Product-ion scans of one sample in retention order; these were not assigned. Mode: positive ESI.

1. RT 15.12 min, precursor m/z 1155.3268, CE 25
(833.3445 100.0), (700.7026 99.9), (550.4800 83.3), (447.8044 94.7), (398.6746 95.7), (183.1652 87.2)
(78.0762 83.8)

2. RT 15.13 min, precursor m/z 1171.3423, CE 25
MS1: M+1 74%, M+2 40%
(960.9922 77.7), (890.7695 100.0), (513.5990 79.5), (196.8663 72.2), (122.1623 63.3)

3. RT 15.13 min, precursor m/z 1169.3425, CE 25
(1086.0354 93.7), (861.8012 96.1), (558.0632 100.0), (315.3389 87.0), (227.0640 90.8)

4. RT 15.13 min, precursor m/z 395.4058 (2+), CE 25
(768.7994 4.2), (732.7431 6.7), (550.4312 4.7), (395.4054 85.6), (387.3947 24.7), (386.8920 100.0)
(337.8510 7.1), (217.8587 3.8), (200.8287 4.2), (172.2242 4.1), (171.7367 4.1), (123.0925 6.6)
(100.3109 4.3), (97.4846 5.7), (92.9195 4.5), (78.6746 3.7)

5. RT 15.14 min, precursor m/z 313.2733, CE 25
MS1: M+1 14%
(313.2728 90.8), (271.2258 51.1), (248.2390 39.4), (153.8699 43.3), (95.0860 100.0)

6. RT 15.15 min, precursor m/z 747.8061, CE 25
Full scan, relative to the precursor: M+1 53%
(747.8066 100.0), (522.5975 19.8), (226.2165 31.7), (186.9553 1.4), (184.0743 1.1), (83.0899 6.1)
(83.0843 1.6)

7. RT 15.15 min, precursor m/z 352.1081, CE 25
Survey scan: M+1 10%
(102.1282 100.0)

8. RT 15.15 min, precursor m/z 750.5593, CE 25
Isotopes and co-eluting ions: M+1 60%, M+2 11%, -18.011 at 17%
(594.0393 3.3), (216.9226 3.7), (88.1127 100.0)

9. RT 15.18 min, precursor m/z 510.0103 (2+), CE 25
(785.6964 3.3), (522.5979 5.1), (510.0095 100.0), (481.4841 3.7), (450.9398 3.3), (407.0918 3.5)
(304.2996 13.2), (188.7885 3.6), (138.4297 3.1), (123.4458 3.4), (123.0921 2.9), (97.4796 7.4)

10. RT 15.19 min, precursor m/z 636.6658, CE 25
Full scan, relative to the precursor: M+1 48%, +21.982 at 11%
(580.6008 100.0), (580.1406 20.6), (573.1293 13.8), (286.3114 13.3), (284.2946 61.0), (266.1617 12.4)
(82.0006 13.6)

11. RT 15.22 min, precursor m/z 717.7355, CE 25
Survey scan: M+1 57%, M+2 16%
(717.7290 20.7), (674.6877 16.4), (671.1951 7.1), (662.6882 10.0), (593.6349 92.4), (562.1363 7.2)
(329.9527 7.3), (312.0115 6.1), (277.0060 6.3), (169.9116 5.3), (125.1077 100.0)

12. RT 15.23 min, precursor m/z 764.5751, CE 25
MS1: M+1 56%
(102.1283 100.0)

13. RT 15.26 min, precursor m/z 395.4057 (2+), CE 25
(553.1757 4.3), (522.5953 6.0), (452.8947 4.9), (395.4054 100.0), (387.3944 24.7), (386.8918 89.0)
(337.8488 6.2), (191.8155 4.0), (109.3070 4.0), (97.4828 6.6), (97.1220 4.0), (87.4118 3.6)

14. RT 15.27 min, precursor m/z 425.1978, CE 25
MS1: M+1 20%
(397.2687 28.8), (242.9348 25.3), (230.0744 28.7), (220.9348 25.8), (102.1289 32.1), (88.1127 100.0)

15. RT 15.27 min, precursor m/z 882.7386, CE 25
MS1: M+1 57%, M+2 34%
(739.6279 35.1), (717.5635 43.1), (635.8651 23.1), (580.2260 100.0), (475.2474 26.6), (447.3458 31.3)
(197.0808 34.9), (164.8199 25.4)

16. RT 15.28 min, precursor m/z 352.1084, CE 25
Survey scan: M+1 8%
(183.9203 4.1), (169.9597 4.1), (102.1283 100.0)

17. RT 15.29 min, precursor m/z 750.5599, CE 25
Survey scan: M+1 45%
(88.1127 100.0)

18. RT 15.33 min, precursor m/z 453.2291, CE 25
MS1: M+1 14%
(102.1283 100.0), (97.4844 3.6)

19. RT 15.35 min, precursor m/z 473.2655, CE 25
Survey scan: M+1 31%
(195.0727 100.0), (190.9721 83.9), (160.3700 87.4), (103.6378 85.7), (84.4964 85.0), (84.0802 98.5)

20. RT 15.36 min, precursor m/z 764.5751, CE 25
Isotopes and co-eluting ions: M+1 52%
(102.1283 100.0)

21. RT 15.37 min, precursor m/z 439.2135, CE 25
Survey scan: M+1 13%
(242.1806 4.1), (233.4196 3.6), (102.1283 100.0), (97.4803 5.4), (88.1127 34.1), (86.3004 3.5)

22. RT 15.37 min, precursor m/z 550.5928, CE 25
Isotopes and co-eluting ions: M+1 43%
(550.5925 100.0), (495.2669 0.5), (298.3118 1.6)

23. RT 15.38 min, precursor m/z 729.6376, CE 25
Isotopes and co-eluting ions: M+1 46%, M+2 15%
(729.6364 100.0), (532.9092 5.4), (430.3634 4.6), (391.0706 5.3), (290.8629 5.8), (273.0561 4.4)
(266.9802 4.4), (185.0923 4.7), (100.9081 4.7), (81.0707 6.3)

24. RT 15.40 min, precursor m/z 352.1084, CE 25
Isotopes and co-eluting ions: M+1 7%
(102.1283 100.0)

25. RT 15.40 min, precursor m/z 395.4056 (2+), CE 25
(755.1605 4.8), (719.4705 4.3), (710.2090 4.0), (451.4462 4.5), (446.1823 4.1), (395.4052 100.0)
(387.3941 17.2), (386.8922 83.8), (337.8540 7.4), (281.1928 3.8), (239.1804 3.5), (138.2791 5.6)
(97.4842 7.3)

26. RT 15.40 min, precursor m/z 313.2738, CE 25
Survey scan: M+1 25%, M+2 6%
(313.2732 100.0), (271.2267 48.0), (129.1398 38.1), (109.1017 47.7), (97.1019 42.3), (86.0910 36.9)
(85.1018 38.4)

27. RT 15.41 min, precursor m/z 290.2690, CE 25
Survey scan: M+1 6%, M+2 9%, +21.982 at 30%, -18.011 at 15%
(290.2682 100.0), (242.2468 9.3), (186.0315 4.7), (180.7838 4.8), (90.9775 5.0), (76.9434 4.0)

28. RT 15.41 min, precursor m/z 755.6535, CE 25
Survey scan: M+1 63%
(755.6594 100.0), (678.9993 15.7), (634.7585 16.3), (454.9026 18.2), (420.3069 18.5), (197.1788 15.5)
(184.0747 19.5)

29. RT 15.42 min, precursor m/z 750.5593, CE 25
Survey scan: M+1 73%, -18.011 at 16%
(102.1281 3.2), (88.1128 100.0)

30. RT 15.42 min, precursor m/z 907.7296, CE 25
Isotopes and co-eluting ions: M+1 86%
(874.9781 89.7), (707.6469 100.0), (172.0467 75.6), (124.8761 90.1), (88.9465 91.5)

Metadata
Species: Homo sapiens
MS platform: Thermo Q Exactive Orbitrap
Sample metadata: genotype: STBD1 knockdown (shSTBD1); extract: methanol-chloroform lipid extraction; strain: RCC4; method: positive ion mode; medium: DMEM with 10% fetal bovine serum; material: renal cancer cells
Data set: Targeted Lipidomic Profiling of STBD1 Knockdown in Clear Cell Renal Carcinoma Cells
